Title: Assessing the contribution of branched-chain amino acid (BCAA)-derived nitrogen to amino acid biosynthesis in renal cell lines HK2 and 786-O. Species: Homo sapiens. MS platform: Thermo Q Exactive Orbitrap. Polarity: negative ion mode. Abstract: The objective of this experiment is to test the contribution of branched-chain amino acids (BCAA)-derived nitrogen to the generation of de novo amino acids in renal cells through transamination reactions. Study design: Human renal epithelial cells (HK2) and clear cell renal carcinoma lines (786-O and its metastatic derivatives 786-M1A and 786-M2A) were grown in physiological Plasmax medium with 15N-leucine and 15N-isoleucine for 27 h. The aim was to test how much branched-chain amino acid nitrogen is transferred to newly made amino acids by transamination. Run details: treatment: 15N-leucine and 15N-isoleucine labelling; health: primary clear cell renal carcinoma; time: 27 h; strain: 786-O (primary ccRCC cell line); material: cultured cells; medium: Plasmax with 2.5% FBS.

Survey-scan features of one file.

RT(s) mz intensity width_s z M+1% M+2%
709 196.902 1.6e5 28 - - -
709 330.861 8.4e4 18 - - -
709 274.880 8.1e4 20 - - -
709 332.859 7.8e4 18 - - -
709 94.964 4.9e4 58 - - -
710 105.936 5.8e5 8 - - -
710 162.960 2.9e5 55 - - -
710 192.911 2.2e5 25 - - -
710 262.907 1.6e5 20 - - -
710 350.860 1.4e5 23 - - -
710 142.917 1.2e5 19 - - -
710 206.949 8.4e4 19 - - -
710 83.036 5.1e4 24 - - -
712 102.056 3.6e5 124 - - -
712 228.931 3.3e5 24 - - -
712 80.917 2.3e5 46 - - -
712 78.919 2.0e5 34 - - -
712 252.883 1.7e5 23 - - -
712 143.915 1.2e5 24 - - -
712 101.981 6.1e4 15 - - -
712 288.886 5.2e4 15 - - -
713 146.965 4.8e5 10 - - -
713 156.943 3.7e5 61 - - -
713 222.914 2.0e5 27 - - -
713 270.888 5.6e4 18 - - -
714 89.024 4.1e5 8 - - -
714 133.007 2.8e5 13 - - -
714 96.009 2.2e5 82 - - -
714 334.896 2.0e5 18 - - -
714 400.867 1.4e5 17 - - -
714 394.850 1.2e5 17 - - -
714 268.924 7.0e4 17 - - -
714 118.918 5.4e4 8 - - -
716 84.009 6.3e5 65 1 6 -
716 94.993 1.5e5 8 - - -
716 312.914 7.7e4 17 - - -
716 75.009 7.1e4 22 - - -
716 301.071 5.6e4 17 - - -
716 306.897 5.1e4 15 - - -
716 111.045 4.9e4 13 - - -
717 133.008 5.7e5 13 - - -
717 144.975 4.2e5 86 - - -
717 294.903 1.7e5 18 - - -
717 328.878 1.7e5 17 - - -
717 122.967 1.6e5 61 - - -
717 462.933 6.8e4 9 - - -
718 184.967 2.2e5 62 - - -
718 133.022 1.3e5 14 - - -
718 454.570 9.2e4 11 - - -
718 133.035 8.5e4 9 - - -
718 260.960 6.8e4 6 - - -
719 217.991 3.2e5 8 - - -
719 107.934 3.1e5 92 - - -
719 236.987 1.8e5 9 - - -
719 261.108 1.7e5 10 - - -
719 154.996 1.7e5 11 - - -
719 166.957 1.4e5 72 - - -
719 134.961 1.1e5 63 - - -
719 346.844 5.9e4 8 - - -
721 129.092 6.2e5 16 - - -
721 87.009 1.6e5 34 - - -
721 224.915 1.3e5 6 - - -
721 264.908 9.4e4 5 - - -
721 262.106 8.5e4 6 - - -
721 280.872 8.1e4 5 - - -
721 330.879 6.9e4 5 - - -
721 203.834 5.7e4 9 - - -
722 89.024 8.3e5 10 1 2 -
722 384.956 3.8e5 9 - - -
722 289.017 2.8e5 4 - - -
722 215.936 2.3e5 9 - - -
722 125.900 2.2e5 16 - - -
722 80.965 1.9e5 19 - - -
722 306.979 1.2e5 4 - - -
722 91.040 8.9e4 62 - - -
722 139.975 5.5e4 46 - - -
723 133.018 5.3e5 15 - - -
723 331.947 4.7e5 5 - - -
723 275.021 4.7e5 6 - - -
723 133.031 3.2e5 10 - - -
723 308.991 2.6e5 5 - - -
723 232.939 2.6e5 5 - - -
723 132.996 1.9e5 10 - - -
723 99.045 1.4e5 92 - - -
723 133.057 1.2e5 10 - - -
723 274.025 1.2e5 6 - - -
723 456.846 1.2e5 5 - - -
723 132.972 1.1e5 10 - - -
723 260.892 1.0e5 5 - - -
723 358.868 9.9e4 4 - - -
723 314.964 9.4e4 8 - - -
723 222.764 5.9e4 19 - - -
723 221.946 5.4e4 9 - - -
724 118.951 6.4e5 6 - - -
724 274.872 2.4e5 5 - - -
724 140.011 1.7e5 15 - - -
724 172.025 1.5e5 38 - - -
724 132.993 6.8e4 11 - - -
724 576.803 6.3e4 5 - - -
724 316.953 5.8e4 8 - - -
726 254.936 1.4e5 6 - - -
726 554.822 1.0e5 9 - - -
726 326.988 8.0e4 5 - - -
727 152.986 2.5e5 40 - - -
727 238.976 1.4e5 10 - - -
727 145.050 7.6e4 9 - - -
727 328.967 5.7e4 8 - - -
727 182.996 5.3e4 21 - - -
728 176.931 3.2e5 6 - - -
729 221.059 8.0e5 13 1 11 -
729 259.022 3.5e5 23 - - -
729 96.977 2.1e5 25 - - -
729 136.949 1.6e5 20 - - -
729 319.036 1.5e5 13 - - -
729 356.999 1.3e5 11 - - -
729 219.186 8.7e4 10 - - -
729 131.071 6.1e4 25 - - -
731 96.963 1.7e5 20 - - -
731 668.813 6.6e4 10 - - -
732 98.967 2.1e5 9 - - -
732 96.942 1.1e5 6 - - -
732 96.995 1.1e5 24 - - -
732 132.946 1.1e5 6 - - -
732 363.124 8.9e4 11 - - -
732 680.786 8.6e4 15 - - -
732 97.047 5.3e4 23 - - -
733 510.858 4.5e5 34 - - -
733 608.835 2.4e5 26 - - -
733 125.900 2.3e5 9 - - -
733 96.965 2.2e5 21 - - -
733 194.919 1.6e5 18 - - -
733 586.853 1.6e5 15 - - -
733 728.793 1.2e5 39 - - -
733 652.798 1.1e5 11 - - -
733 176.911 9.0e4 23 - - -
733 436.826 8.6e4 9 - - -
733 514.822 8.2e4 11 - - -
733 316.876 8.1e4 18 - - -
733 96.955 7.9e4 10 - - -
733 316.868 7.4e4 10 - - -
734 610.799 5.5e5 23 - - -
734 252.924 4.4e5 39 - - -
734 178.940 4.3e5 26 - - -
734 474.811 1.8e5 19 - - -
734 454.837 1.5e5 30 - - -
734 706.811 9.2e4 16 - - -
734 110.975 8.6e4 13 - - -
734 96.952 8.4e4 8 - - -
734 237.901 7.6e4 8 - - -
736 129.092 6.3e5 23 - - -
736 394.845 5.9e5 18 1 6 -
736 198.917 5.5e5 30 - - -
736 232.893 2.8e5 34 - - -
736 534.803 2.2e5 37 - - -
736 185.902 1.6e5 34 - - -
736 180.899 1.4e5 15 - - -
736 332.890 1.3e5 14 - - -
736 392.857 1.3e5 11 - - -
736 156.936 1.2e5 11 - - -
736 189.051 9.7e4 10 - - -
736 572.788 9.2e4 14 - - -
736 187.900 7.7e4 10 - - -
736 191.128 7.1e4 19 - - -
737 356.861 1.8e5 20 - - -
737 76.970 1.8e5 9 - - -
737 296.868 1.6e5 16 - - -
737 135.945 1.4e5 59 - - -
737 374.846 1.3e5 16 - - -
737 272.923 1.1e5 19 - - -
737 196.928 8.7e4 13 - - -
737 392.904 6.4e4 24 - - -
738 136.962 6.9e5 59 - - -
738 180.951 4.2e5 52 - - -
738 445.052 3.8e5 10 - - -
738 234.913 3.7e5 29 - - -
738 255.912 2.6e5 21 - - -
738 175.946 2.4e5 40 - - -
738 158.943 2.2e5 185 - - -
738 308.057 2.1e5 30 - - -
738 256.909 2.0e5 21 - - -
738 315.879 1.7e5 9 - - -
738 330.870 1.5e5 28 - - -
738 632.780 1.5e5 19 - - -
738 194.975 1.3e5 26 - - -
738 428.846 1.1e5 14 - - -
738 214.882 1.1e5 11 - - -
738 256.917 1.0e5 16 - - -
738 523.997 1.0e5 13 - - -
738 358.886 8.0e4 8 - - -
739 84.009 7.4e5 34 - - -
739 194.953 2.9e5 14 - - -
739 630.817 2.7e5 45 - - -
739 80.965 2.2e5 53 - - -
739 176.942 2.0e5 19 - - -
739 432.855 1.8e5 39 - - -
739 221.182 1.8e5 403 - - -
739 207.102 1.3e5 24 - - -
739 454.812 1.3e5 13 - - -
739 652.754 1.1e5 11 - - -
739 624.799 9.9e4 21 - - -
